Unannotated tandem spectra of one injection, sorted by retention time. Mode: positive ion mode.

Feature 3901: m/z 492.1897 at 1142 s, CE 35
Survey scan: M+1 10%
177.1347; 9% / 256.3035; 20% / 274.1333; 7% / 313.1384; 11% / 330.2762; 100% / 418.2297; 6% / 474.3804; 5% / 475.3714; 13%

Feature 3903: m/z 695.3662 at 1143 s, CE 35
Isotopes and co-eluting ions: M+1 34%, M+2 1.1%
222.1700; 73% / 293.2158; 100% / 457.2520; 25% / 474.2386; 45% / 513.4069; 20% / 531.3574; 42% / 677.3361; 13% / 678.2925; 42%

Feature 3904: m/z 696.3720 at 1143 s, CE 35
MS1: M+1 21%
222.2225; 86% / 223.2726; 31% / 236.1821; 8% / 293.2173; 100% / 294.2905; 66% / 457.2843; 15% / 458.3151; 39% / 474.3135; 24% / 475.4041; 58% / 513.3549; 7% / 514.3220; 23% / 531.2737; 23% / 532.2793; 56% / 678.4857; 28% / 679.3625; 56%

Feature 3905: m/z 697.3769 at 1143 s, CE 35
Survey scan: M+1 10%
221.2080; 11% / 222.1481; 70% / 223.1322; 61% / 224.1566; 19% / 293.1824; 92% / 294.2154; 100% / 295.1953; 47% / 458.2888; 28% / 459.1995; 28% / 474.4156; 18% / 475.3425; 41% / 476.3701; 39% / 515.3317; 18% / 531.2712; 11% / 532.3765; 30% / 533.3124; 59% / 679.5245; 37% / 680.4488; 78%

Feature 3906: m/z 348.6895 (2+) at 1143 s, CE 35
123.0542; 50% / 165.0895; 18% / 222.0707; 11% / 257.6695; 31% / 266.2984; 100% / 474.2889; 9% / 531.2963; 92% / 532.3240; 30%

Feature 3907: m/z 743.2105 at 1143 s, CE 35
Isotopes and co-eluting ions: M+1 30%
303.1752; 42% / 452.1205; 14% / 474.3998; 25% / 514.2847; 56% / 537.1384; 15% / 698.3668; 52% / 724.3484; 100%

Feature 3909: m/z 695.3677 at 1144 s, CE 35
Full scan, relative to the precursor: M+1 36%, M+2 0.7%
222.1736; 77% / 293.1725; 100% / 456.7298; 5% / 457.3394; 25% / 474.2520; 49% / 513.3984; 12% / 531.3892; 38% / 677.5380; 18% / 678.3826; 34%

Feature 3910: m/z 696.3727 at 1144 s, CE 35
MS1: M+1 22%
221.1983; 9% / 222.1737; 82% / 223.1493; 36% / 236.2474; 5% / 293.1605; 100% / 294.1698; 69% / 457.1376; 16% / 458.2558; 29% / 474.3802; 28% / 475.3120; 59% / 513.2991; 6% / 514.3203; 21% / 531.4139; 21% / 532.3120; 55% / 678.3329; 23% / 679.4037; 72%

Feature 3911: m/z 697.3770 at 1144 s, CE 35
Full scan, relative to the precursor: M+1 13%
222.1371; 91% / 223.1243; 70% / 224.1741; 24% / 293.2365; 89% / 294.2605; 95% / 295.2774; 45% / 457.2348; 14% / 458.1926; 31% / 459.2757; 30% / 474.2527; 21% / 475.3201; 32% / 476.2511; 58% / 515.4261; 22% / 531.5151; 12% / 532.3571; 34% / 533.4055; 80% / 679.4421; 33% / 680.3569; 100%

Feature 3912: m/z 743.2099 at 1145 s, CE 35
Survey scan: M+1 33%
393.2577; 5% / 426.0170; 16% / 428.1666; 21% / 471.9830; 29% / 519.5716; 15% / 573.1815; 13% / 577.4617; 34% / 580.5834; 21% / 603.2173; 6% / 667.3013; 7% / 682.4481; 24% / 693.3182; 64% / 698.5414; 5% / 699.3301; 19% / 724.4231; 100% / 725.0507; 43%

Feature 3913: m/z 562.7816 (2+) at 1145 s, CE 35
223.2795; 25% / 251.2895; 31% / 317.9886; 43% / 336.2291; 42% / 366.5652; 35% / 382.3865; 57% / 400.1287; 100% / 472.2778; 30% / 474.6707; 92% / 475.2885; 31% / 496.8411; 24% / 517.8171; 37% / 533.2188; 89% / 534.0256; 53% / 544.1477; 52% / 548.9857; 32% / 553.3182; 58% / 554.0176; 30%

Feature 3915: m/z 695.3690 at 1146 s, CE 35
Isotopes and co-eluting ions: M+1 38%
221.2716; 8% / 222.1573; 70% / 236.2283; 4% / 293.2124; 100% / 294.3368; 5% / 457.2079; 29% / 474.3179; 48% / 513.3074; 12% / 531.3896; 47% / 677.3974; 19% / 678.3593; 45%

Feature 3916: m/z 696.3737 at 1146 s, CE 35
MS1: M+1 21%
222.0676; 100% / 223.1713; 39% / 236.2999; 6% / 293.2400; 90% / 294.2575; 73% / 457.2883; 15% / 458.3101; 35% / 474.2343; 29% / 475.3040; 60% / 513.3260; 8% / 514.3340; 16% / 531.4807; 22% / 532.4337; 60% / 678.4375; 27% / 679.3804; 74%

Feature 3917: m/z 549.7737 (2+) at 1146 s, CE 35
264.3209; 31% / 357.1768; 60% / 387.1270; 57% / 428.0888; 39% / 475.7910; 49% / 484.7196; 65% / 489.5400; 32% / 504.1799; 59% / 505.1862; 27% / 515.0227; 49% / 527.3751; 84% / 528.4434; 37% / 531.1108; 100% / 532.4545; 42% / 540.5828; 61% / 583.6282; 55% / 592.6926; 36% / 624.1630; 28%

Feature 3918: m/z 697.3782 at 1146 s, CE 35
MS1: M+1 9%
222.1091; 82% / 223.0993; 69% / 224.0930; 27% / 293.1759; 100% / 294.2284; 93% / 295.2048; 52% / 457.0919; 12% / 458.2423; 24% / 459.3066; 32% / 474.3511; 17% / 475.3817; 48% / 476.2936; 59% / 514.5859; 15% / 515.4598; 19% / 532.3477; 33% / 533.3007; 66% / 679.4628; 48% / 680.3660; 77%

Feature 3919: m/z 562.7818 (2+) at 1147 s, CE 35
293.2071; 11% / 385.8886; 15% / 400.2070; 34% / 415.3219; 14% / 423.1523; 12% / 475.1763; 100% / 481.4385; 20% / 502.2325; 11% / 526.2707; 12% / 531.7768; 18% / 533.7556; 92% / 534.5502; 32% / 544.1701; 59% / 549.0839; 22% / 550.0097; 18% / 553.6594; 20% / 685.7297; 12% / 856.5425; 26%

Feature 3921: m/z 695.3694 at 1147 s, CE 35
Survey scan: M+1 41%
222.1675; 74% / 236.1679; 4% / 293.1701; 100% / 457.2925; 27% / 474.2408; 44% / 513.3591; 15% / 531.2878; 55% / 677.3704; 17% / 678.3610; 36%

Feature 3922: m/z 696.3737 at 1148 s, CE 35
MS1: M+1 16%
222.2006; 84% / 223.2610; 36% / 236.2107; 8% / 293.2302; 100% / 294.3339; 66% / 457.3219; 19% / 458.2577; 29% / 474.3372; 36% / 475.3717; 53% / 513.3644; 5% / 514.4263; 20% / 531.2884; 21% / 532.2876; 56% / 678.4478; 34% / 679.4732; 59%

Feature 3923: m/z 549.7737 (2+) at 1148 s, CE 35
268.2780; 9% / 285.1888; 44% / 357.1757; 14% / 366.3652; 24% / 367.6429; 9% / 384.3199; 37% / 411.6929; 9% / 415.0336; 9% / 481.8195; 10% / 484.9485; 8% / 499.7554; 13% / 503.0926; 9% / 513.1772; 15% / 531.2023; 100% / 532.2609; 13% / 540.0933; 20% / 624.4387; 36% / 758.6497; 11%

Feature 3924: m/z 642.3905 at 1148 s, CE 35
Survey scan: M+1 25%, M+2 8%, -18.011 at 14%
397.2734; 14% / 398.2398; 26% / 429.2380; 30% / 430.2152; 83% / 437.2532; 11% / 444.2130; 9% / 448.2262; 33% / 478.4485; 8% / 480.3040; 50% / 560.2277; 10% / 582.2989; 10% / 598.1388; 12% / 606.2137; 10% / 609.6088; 11% / 610.3780; 25% / 614.1848; 40% / 624.1997; 100% / 624.9860; 21%

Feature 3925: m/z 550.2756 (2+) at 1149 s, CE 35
285.1663; 31% / 286.0867; 29% / 345.1136; 16% / 367.3912; 23% / 373.7299; 24% / 385.1081; 35% / 403.1438; 30% / 404.0858; 14% / 412.4669; 21% / 462.3143; 14% / 475.1326; 15% / 484.5910; 14% / 485.4899; 22% / 487.6324; 15% / 520.3630; 15% / 522.0018; 17% / 532.1425; 100% / 541.8694; 42%

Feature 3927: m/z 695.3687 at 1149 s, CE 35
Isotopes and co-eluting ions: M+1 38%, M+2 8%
222.1733; 74% / 236.2969; 5% / 293.1860; 100% / 457.2623; 31% / 474.2728; 49% / 513.4053; 21% / 531.2892; 56% / 677.4760; 18% / 678.3940; 41%

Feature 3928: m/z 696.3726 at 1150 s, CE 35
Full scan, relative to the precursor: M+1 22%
222.1343; 97% / 223.1327; 44% / 236.1653; 6% / 293.2180; 100% / 294.2550; 70% / 457.1877; 18% / 458.3383; 33% / 474.2691; 31% / 475.2915; 69% / 513.3088; 4% / 514.2748; 21% / 531.3303; 26% / 532.3132; 63% / 678.5162; 42% / 679.3743; 68%

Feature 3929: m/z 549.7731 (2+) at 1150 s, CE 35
285.1949; 100% / 324.8931; 9% / 356.9953; 10% / 366.2535; 52% / 384.3229; 41% / 387.4086; 9% / 420.0815; 16% / 474.3475; 9% / 485.0788; 15% / 485.8332; 12% / 489.0964; 13% / 494.8683; 9% / 531.2414; 56% / 532.3373; 16% / 610.2755; 13% / 624.4359; 23% / 656.6839; 9% / 782.4606; 9%

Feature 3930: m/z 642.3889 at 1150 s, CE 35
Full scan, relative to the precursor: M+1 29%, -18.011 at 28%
343.2330; 14% / 397.3061; 16% / 398.4132; 13% / 429.4789; 41% / 430.1844; 51% / 435.1187; 13% / 448.0264; 24% / 449.4604; 12% / 467.1151; 14% / 479.5495; 14% / 480.4641; 40% / 578.2528; 14% / 598.1917; 17% / 599.3472; 12% / 606.1525; 17% / 610.3427; 14% / 614.3141; 84% / 624.1785; 100%

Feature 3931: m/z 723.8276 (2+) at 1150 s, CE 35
249.3763; 25% / 293.1765; 64% / 446.3248; 20% / 562.2311; 30% / 598.3232; 25% / 633.7907; 46% / 657.8511; 20% / 658.5502; 59% / 663.3384; 58% / 665.8657; 26% / 680.6639; 32% / 687.2623; 25% / 691.4594; 23% / 694.3154; 24% / 705.2141; 91% / 706.1735; 100% / 818.8074; 26% / 845.7772; 24%

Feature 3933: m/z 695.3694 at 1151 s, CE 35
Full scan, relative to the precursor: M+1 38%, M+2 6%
221.0757; 8% / 222.0914; 76% / 236.1776; 4% / 293.1862; 100% / 457.1659; 30% / 474.2633; 48% / 513.3450; 15% / 531.3332; 54% / 677.3659; 20% / 678.4357; 38%

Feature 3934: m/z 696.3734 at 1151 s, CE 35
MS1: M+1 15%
221.2521; 11% / 222.1538; 100% / 223.2117; 41% / 293.1669; 91% / 294.2249; 68% / 457.1706; 19% / 458.2194; 32% / 474.3256; 30% / 475.2980; 49% / 513.3500; 7% / 514.4075; 19% / 531.2841; 18% / 532.2913; 61% / 678.3687; 25% / 679.4294; 64%

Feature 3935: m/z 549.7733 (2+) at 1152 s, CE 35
257.1829; 14% / 285.1663; 100% / 366.2666; 40% / 384.3881; 45% / 419.3619; 16% / 420.3242; 18% / 421.0289; 19% / 480.4547; 15% / 522.0638; 15% / 527.3181; 15% / 531.1550; 85% / 532.0637; 15% / 538.5781; 23% / 610.4346; 15% / 624.2276; 27% / 689.7968; 28% / 741.4050; 15% / 755.1170; 14%

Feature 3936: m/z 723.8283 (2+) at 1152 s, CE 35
425.2922; 21% / 457.2681; 30% / 531.5477; 28% / 550.3065; 24% / 559.4282; 21% / 561.2712; 34% / 576.1762; 25% / 592.4705; 25% / 642.6604; 34% / 648.1793; 31% / 663.4502; 21% / 672.1959; 27% / 705.4480; 71% / 706.4186; 100% / 752.1833; 24% / 782.5132; 24% / 889.2832; 30% / 997.4014; 28%

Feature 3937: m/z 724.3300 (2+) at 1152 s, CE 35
456.2621; 13% / 469.2563; 12% / 534.5955; 12% / 562.5429; 43% / 594.2029; 34% / 609.7244; 17% / 623.5388; 13% / 627.6300; 18% / 649.2413; 14% / 663.3414; 13% / 676.0412; 14% / 688.3584; 24% / 706.2798; 100% / 710.2047; 13% / 827.1826; 19% / 856.8675; 12% / 863.5670; 17% / 1087.5669; 11%

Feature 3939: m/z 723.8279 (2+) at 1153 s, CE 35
293.4724; 25% / 414.7828; 35% / 464.8274; 32% / 558.4611; 53% / 561.3975; 30% / 573.3875; 25% / 575.7041; 32% / 577.3214; 32% / 630.3161; 31% / 634.6877; 27% / 649.9442; 32% / 658.6036; 26% / 691.2462; 47% / 705.3551; 100% / 706.4844; 25% / 885.1670; 41% / 910.4274; 39% / 1010.5473; 24%

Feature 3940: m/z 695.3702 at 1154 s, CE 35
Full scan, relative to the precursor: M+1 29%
221.1854; 6% / 222.1048; 71% / 236.1833; 6% / 293.1729; 100% / 457.3410; 28% / 474.2523; 51% / 513.3764; 18% / 531.2979; 46% / 677.2921; 19% / 678.3917; 42%

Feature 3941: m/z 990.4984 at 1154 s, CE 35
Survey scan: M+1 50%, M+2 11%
606.2361; 9% / 750.4772; 7% / 768.3237; 100% / 810.4828; 7% / 828.2997; 76% / 912.4176; 4% / 930.3998; 64% / 972.4652; 9%

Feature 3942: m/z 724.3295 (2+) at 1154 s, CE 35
293.1448; 14% / 294.1368; 12% / 389.3376; 13% / 606.0243; 16% / 636.4476; 17% / 652.5815; 13% / 657.3231; 21% / 658.5819; 21% / 666.5612; 17% / 680.9838; 17% / 687.9712; 24% / 694.4942; 12% / 706.3105; 100% / 715.1277; 23% / 840.9141; 14% / 864.6713; 24% / 927.5557; 14% / 941.7529; 12%

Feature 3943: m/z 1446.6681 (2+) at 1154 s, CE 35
606.3883; 22% / 666.3728; 10% / 750.2455; 5% / 768.4155; 17% / 828.3844; 11% / 990.3409; 6% / 1206.5603; 9% / 1224.4999; 58% / 1266.4960; 9% / 1284.4990; 100% / 1368.4713; 6% / 1386.4382; 35%

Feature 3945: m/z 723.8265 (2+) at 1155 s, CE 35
234.3639; 50% / 397.9476; 24% / 443.8572; 32% / 558.3040; 42% / 561.4094; 27% / 576.4044; 27% / 594.4290; 26% / 600.3925; 24% / 656.7442; 100% / 679.4664; 29% / 686.3350; 38% / 705.2034; 100% / 705.9566; 50% / 846.7200; 24% / 883.0051; 25% / 907.4675; 26% / 1115.2567; 26% / 1149.2609; 26%

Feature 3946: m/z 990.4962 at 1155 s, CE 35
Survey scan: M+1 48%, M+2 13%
606.2729; 9% / 750.4036; 5% / 768.3524; 100% / 810.4636; 6% / 828.3066; 81% / 930.3212; 60% / 972.3765; 8%

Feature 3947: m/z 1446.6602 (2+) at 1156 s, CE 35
606.3389; 22% / 666.3259; 9% / 768.4413; 24% / 828.3599; 10% / 930.3701; 5% / 990.3920; 4% / 1062.3137; 5% / 1122.3398; 5% / 1206.5291; 7% / 1224.5168; 59% / 1266.6248; 7% / 1284.3971; 100% / 1368.4253; 5% / 1386.4840; 40% / 1428.4850; 6%

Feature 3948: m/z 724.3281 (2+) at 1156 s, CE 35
530.0645; 25% / 543.8042; 45% / 562.2667; 33% / 568.8474; 27% / 569.6104; 30% / 603.7025; 24% / 605.5785; 22% / 652.1327; 29% / 653.1682; 29% / 656.2870; 36% / 657.2571; 48% / 663.4456; 35% / 670.1094; 25% / 681.4243; 38% / 688.5275; 24% / 705.8179; 35% / 706.4230; 100% / 707.3233; 48%

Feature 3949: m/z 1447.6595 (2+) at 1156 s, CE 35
606.3384; 18% / 666.3929; 9% / 768.3734; 19% / 828.3259; 10% / 990.4045; 4% / 1206.4138; 4% / 1224.4695; 61% / 1266.4675; 10% / 1284.4585; 100% / 1285.5020; 4% / 1386.3905; 30% / 1428.5179; 4%

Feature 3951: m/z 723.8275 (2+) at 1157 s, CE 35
446.0557; 25% / 463.9454; 34% / 532.6287; 36% / 560.9676; 32% / 577.3607; 49% / 585.8193; 34% / 604.1505; 57% / 622.5165; 27% / 652.3365; 54% / 656.9039; 67% / 686.9902; 51% / 694.9459; 42% / 705.1633; 100% / 706.3698; 43% / 759.3516; 28% / 811.5787; 45% / 842.4581; 89% / 1149.4725; 35%

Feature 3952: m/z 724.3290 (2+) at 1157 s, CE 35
486.6308; 17% / 540.6010; 23% / 561.9087; 42% / 594.0965; 20% / 632.2609; 19% / 642.1237; 29% / 663.6864; 28% / 681.3904; 100% / 692.3378; 29% / 706.3671; 85% / 707.4819; 24% / 776.8563; 25% / 796.5341; 24% / 885.5743; 20% / 891.4224; 18% / 896.5999; 17% / 914.8360; 24% / 962.4836; 18%

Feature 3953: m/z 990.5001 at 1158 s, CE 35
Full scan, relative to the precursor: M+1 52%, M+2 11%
606.3372; 11% / 750.3691; 9% / 768.4510; 100% / 810.3336; 10% / 828.3719; 85% / 930.3409; 71% / 972.3650; 9%

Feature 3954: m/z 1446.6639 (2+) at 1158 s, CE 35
588.4866; 4% / 606.3132; 22% / 648.3231; 5% / 666.4064; 11% / 750.5037; 6% / 768.3094; 15% / 828.3977; 12% / 930.5109; 5% / 990.5876; 6% / 1092.3799; 5% / 1122.4508; 5% / 1206.4502; 7% / 1224.4451; 70% / 1266.5166; 12% / 1284.4047; 100% / 1368.4746; 4% / 1386.4983; 34% / 1428.3879; 6%

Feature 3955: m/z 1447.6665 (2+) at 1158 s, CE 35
606.3588; 21% / 666.3561; 8% / 768.3543; 21% / 810.5093; 4% / 828.3350; 12% / 930.4860; 5% / 990.4441; 5% / 1122.4244; 4% / 1206.4202; 8% / 1224.4542; 60% / 1225.4565; 11% / 1266.4653; 14% / 1284.4489; 100% / 1285.5338; 14% / 1386.4221; 36% / 1387.4663; 9% / 1428.4991; 6%

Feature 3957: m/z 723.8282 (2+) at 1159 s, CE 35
330.3398; 34% / 459.1703; 34% / 519.2885; 33% / 564.0071; 42% / 575.8714; 63% / 594.0046; 100% / 626.2261; 38% / 647.2297; 74% / 648.3857; 54% / 656.8779; 99% / 658.8600; 40% / 679.1982; 56% / 691.2877; 49% / 705.2260; 93% / 706.2938; 50% / 842.5987; 53% / 887.0784; 49% / 951.4812; 34%

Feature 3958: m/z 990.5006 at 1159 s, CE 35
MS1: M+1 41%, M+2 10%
606.2293; 10% / 750.4580; 15% / 768.3480; 100% / 810.4315; 18% / 828.3136; 78% / 912.3635; 4% / 929.8015; 6% / 930.4210; 62% / 972.5264; 10%

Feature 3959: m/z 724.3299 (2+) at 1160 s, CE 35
317.4244; 10% / 369.8559; 11% / 446.0984; 33% / 465.1418; 16% / 501.1996; 12% / 548.7098; 12% / 562.3586; 15% / 586.0972; 11% / 594.1528; 100% / 611.2471; 10% / 635.4118; 15% / 657.3788; 30% / 662.9411; 10% / 681.0361; 24% / 706.1403; 40% / 789.8715; 10% / 843.3498; 12% / 885.4515; 10%

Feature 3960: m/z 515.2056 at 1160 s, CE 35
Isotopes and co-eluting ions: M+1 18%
160.1572; 65% / 177.0197; 100% / 238.1445; 4% / 267.1870; 22% / 321.1498; 7% / 336.1741; 58% / 339.1668; 16% / 353.0395; 40% / 374.1832; 7% / 378.1354; 5% / 450.2913; 6% / 461.1993; 8% / 462.2989; 8% / 479.0934; 6% / 480.2260; 17% / 497.1865; 19% / 498.2242; 30%

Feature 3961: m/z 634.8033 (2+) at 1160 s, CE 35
323.2144; 12% / 362.0955; 14% / 380.1274; 42% / 436.1176; 36% / 437.3011; 11% / 464.1271; 42% / 465.2372; 20% / 472.1061; 43% / 481.2106; 99% / 482.2741; 19% / 486.2918; 22% / 504.1175; 48% / 505.5588; 36% / 506.2512; 46% / 574.4559; 13% / 599.2042; 16% / 616.2775; 100% / 617.2403; 53%

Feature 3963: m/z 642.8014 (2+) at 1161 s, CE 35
429.3641; 27% / 430.3096; 38% / 431.2908; 23% / 448.2001; 18% / 449.2853; 16% / 498.9500; 18% / 595.3812; 18% / 597.7061; 25% / 599.0423; 16% / 610.2958; 20% / 614.2258; 63% / 615.3668; 15% / 624.1971; 98% / 625.2181; 100% / 787.4037; 24% / 875.9966; 15% / 880.5762; 18% / 899.6440; 18%

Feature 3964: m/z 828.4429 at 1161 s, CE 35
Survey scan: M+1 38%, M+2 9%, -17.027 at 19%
606.3555; 19% / 666.2635; 62% / 750.4156; 6% / 768.3299; 100% / 810.4161; 8%

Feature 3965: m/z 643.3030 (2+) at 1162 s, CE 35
284.1063; 6% / 392.5124; 6% / 399.3669; 6% / 413.2191; 5% / 430.5157; 14% / 431.2572; 9% / 463.2441; 20% / 478.2993; 8% / 481.2094; 5% / 561.9867; 7% / 569.4927; 12% / 582.8376; 12% / 599.2520; 13% / 615.3139; 10% / 625.2159; 100% / 629.0954; 8% / 634.0415; 16% / 666.3250; 16%

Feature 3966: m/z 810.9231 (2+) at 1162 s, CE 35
666.0920; 28% / 680.0421; 98% / 680.9536; 6% / 722.5568; 19% / 727.7308; 12% / 736.2932; 100% / 736.9606; 96% / 787.8934; 27% / 788.6732; 14% / 792.7774; 6% / 793.4519; 15% / 801.6115; 6% / 994.4116; 8% / 1065.5062; 17% / 1164.5544; 33% / 1165.5458; 19% / 1221.4430; 12% / 1222.5266; 8%

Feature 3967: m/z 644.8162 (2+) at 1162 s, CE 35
324.3123; 19% / 382.2225; 14% / 432.3726; 14% / 436.1041; 32% / 444.2009; 37% / 446.3052; 14% / 478.1593; 15% / 479.2565; 20% / 486.1973; 14% / 505.6002; 13% / 523.9409; 16% / 597.3861; 14% / 598.5107; 13% / 621.8030; 13% / 626.2988; 100% / 627.2648; 40% / 738.2884; 12% / 884.6853; 20%

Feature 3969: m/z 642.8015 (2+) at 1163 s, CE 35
259.1359; 47% / 429.2426; 26% / 430.3141; 100% / 445.2448; 22% / 448.0082; 52% / 449.2332; 30% / 463.3283; 20% / 478.2358; 21% / 481.2447; 19% / 561.1961; 19% / 583.1506; 20% / 610.3730; 38% / 614.3052; 60% / 615.2152; 22% / 624.3516; 78% / 625.3704; 93% / 633.4822; 23% / 954.6076; 21%

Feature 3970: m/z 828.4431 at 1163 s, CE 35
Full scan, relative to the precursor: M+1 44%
606.2139; 8% / 666.2715; 14% / 750.3730; 5% / 768.3358; 100% / 810.4617; 8%

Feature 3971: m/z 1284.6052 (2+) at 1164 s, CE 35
588.3964; 8% / 606.3710; 41% / 648.3285; 5% / 666.3612; 5% / 750.4322; 5% / 768.4023; 25% / 828.3511; 5% / 1062.3870; 6% / 1092.4314; 4% / 1122.3954; 5% / 1206.4226; 8% / 1224.4463; 100% / 1266.4386; 15%

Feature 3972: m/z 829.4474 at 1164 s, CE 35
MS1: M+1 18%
607.3655; 5% / 751.5040; 4% / 769.3480; 100% / 811.4017; 8%

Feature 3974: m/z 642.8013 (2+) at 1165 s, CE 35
195.1099; 31% / 259.3020; 27% / 284.2624; 20% / 398.1915; 36% / 429.3755; 65% / 430.2566; 100% / 431.0955; 28% / 437.2344; 24% / 448.0486; 50% / 463.1386; 35% / 480.4243; 24% / 583.2825; 29% / 598.2241; 21% / 601.1530; 20% / 614.3051; 47% / 624.4229; 68% / 625.4062; 88% / 634.1912; 32%

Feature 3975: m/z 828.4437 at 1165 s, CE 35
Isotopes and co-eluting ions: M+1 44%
606.2446; 6% / 750.4423; 6% / 768.3339; 100% / 810.3489; 8%

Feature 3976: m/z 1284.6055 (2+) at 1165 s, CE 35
588.3715; 7% / 606.3364; 45% / 648.2657; 5% / 666.3997; 6% / 750.4045; 5% / 768.4247; 29% / 828.3380; 7% / 1062.4597; 5% / 1092.4285; 5% / 1206.4551; 6% / 1223.8008; 10% / 1224.4614; 100% / 1266.6069; 13%

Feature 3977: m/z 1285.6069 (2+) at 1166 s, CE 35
588.3336; 13% / 606.3949; 63% / 607.4642; 27% / 648.2974; 7% / 666.3743; 10% / 768.3503; 41% / 769.5036; 21% / 828.2745; 8% / 829.4005; 6% / 1062.4009; 9% / 1092.3875; 7% / 1122.3284; 7% / 1123.4205; 6% / 1207.4106; 7% / 1224.4386; 100% / 1225.5334; 93% / 1266.4999; 13% / 1267.5090; 11%

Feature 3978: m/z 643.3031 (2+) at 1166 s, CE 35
260.3852; 9% / 365.1626; 6% / 430.2821; 7% / 431.3065; 7% / 449.1736; 11% / 450.2807; 10% / 463.1116; 16% / 478.3884; 8% / 484.6620; 8% / 499.3784; 9% / 514.4020; 7% / 520.2147; 6% / 535.3312; 6% / 594.2763; 6% / 597.4129; 7% / 599.2628; 8% / 601.2083; 17% / 625.2552; 100%

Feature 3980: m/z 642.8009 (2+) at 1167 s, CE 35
284.2237; 28% / 308.6604; 16% / 395.2990; 17% / 397.8129; 34% / 428.8970; 27% / 430.2078; 72% / 436.3125; 31% / 448.1454; 35% / 449.3415; 18% / 469.2147; 18% / 480.1348; 17% / 499.5932; 17% / 601.2606; 18% / 610.1592; 18% / 611.2967; 27% / 614.1386; 35% / 624.3795; 81% / 625.3809; 100%

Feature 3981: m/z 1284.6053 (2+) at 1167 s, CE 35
588.3770; 8% / 606.3975; 42% / 666.3831; 5% / 768.3710; 26% / 828.2612; 5% / 1062.4989; 5% / 1092.3801; 5% / 1206.4891; 8% / 1224.4167; 100% / 1266.5891; 13%

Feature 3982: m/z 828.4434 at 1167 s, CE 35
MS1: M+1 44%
606.2534; 5% / 750.3843; 5% / 768.3662; 100% / 810.4125; 7%

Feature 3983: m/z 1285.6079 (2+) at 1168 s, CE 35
588.2985; 7% / 606.4169; 50% / 607.3984; 22% / 648.3965; 5% / 666.3588; 8% / 750.4318; 5% / 768.3602; 32% / 769.5103; 14% / 828.3080; 7% / 829.4664; 5% / 1062.3118; 5% / 1122.4021; 6% / 1206.4987; 5% / 1207.4823; 5% / 1224.4442; 87% / 1225.4836; 100% / 1266.5094; 9% / 1267.4871; 13%

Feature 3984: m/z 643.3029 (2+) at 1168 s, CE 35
304.2394; 9% / 319.2934; 8% / 334.7635; 8% / 365.3043; 6% / 421.3764; 9% / 428.7209; 6% / 431.2857; 27% / 463.2765; 8% / 481.3069; 6% / 577.3474; 13% / 607.0051; 11% / 611.3489; 22% / 624.7956; 13% / 625.4379; 100% / 774.2269; 6% / 782.8818; 7% / 819.5329; 10% / 854.0373; 6%

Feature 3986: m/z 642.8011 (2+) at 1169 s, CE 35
346.1188; 20% / 369.2892; 11% / 398.1491; 12% / 429.2227; 25% / 430.2089; 82% / 449.3590; 19% / 478.2006; 16% / 481.5074; 19% / 512.3586; 23% / 513.2182; 36% / 598.3091; 12% / 606.2286; 22% / 610.2947; 33% / 614.2574; 100% / 624.1793; 57% / 625.4044; 84% / 663.6462; 11% / 737.6241; 18%

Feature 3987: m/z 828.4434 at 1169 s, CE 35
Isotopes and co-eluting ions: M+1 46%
606.1791; 5% / 750.3837; 6% / 768.3635; 100% / 810.4402; 7%

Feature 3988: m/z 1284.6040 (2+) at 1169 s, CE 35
588.4177; 8% / 606.2803; 41% / 666.3120; 7% / 768.4209; 28% / 828.2764; 6% / 1062.3607; 5% / 1092.5863; 6% / 1122.4606; 5% / 1206.5083; 10% / 1224.4028; 100% / 1266.5397; 13%

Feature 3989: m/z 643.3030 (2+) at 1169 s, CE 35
195.2254; 5% / 365.3294; 4% / 387.1494; 5% / 402.0767; 7% / 430.2735; 7% / 431.3173; 17% / 450.3552; 5% / 462.2087; 6% / 481.0572; 5% / 513.4266; 25% / 520.3478; 9% / 528.2667; 7% / 567.3249; 5% / 569.7575; 5% / 611.2808; 5% / 615.1702; 8% / 625.3078; 100% / 846.7812; 6%

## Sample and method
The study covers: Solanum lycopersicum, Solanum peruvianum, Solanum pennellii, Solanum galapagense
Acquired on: LTQ-FT (Thermo Fisher Scientific)
Sample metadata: cultivar: LA3858; organism: Solanum peruvianum; tissue: fruit
Title: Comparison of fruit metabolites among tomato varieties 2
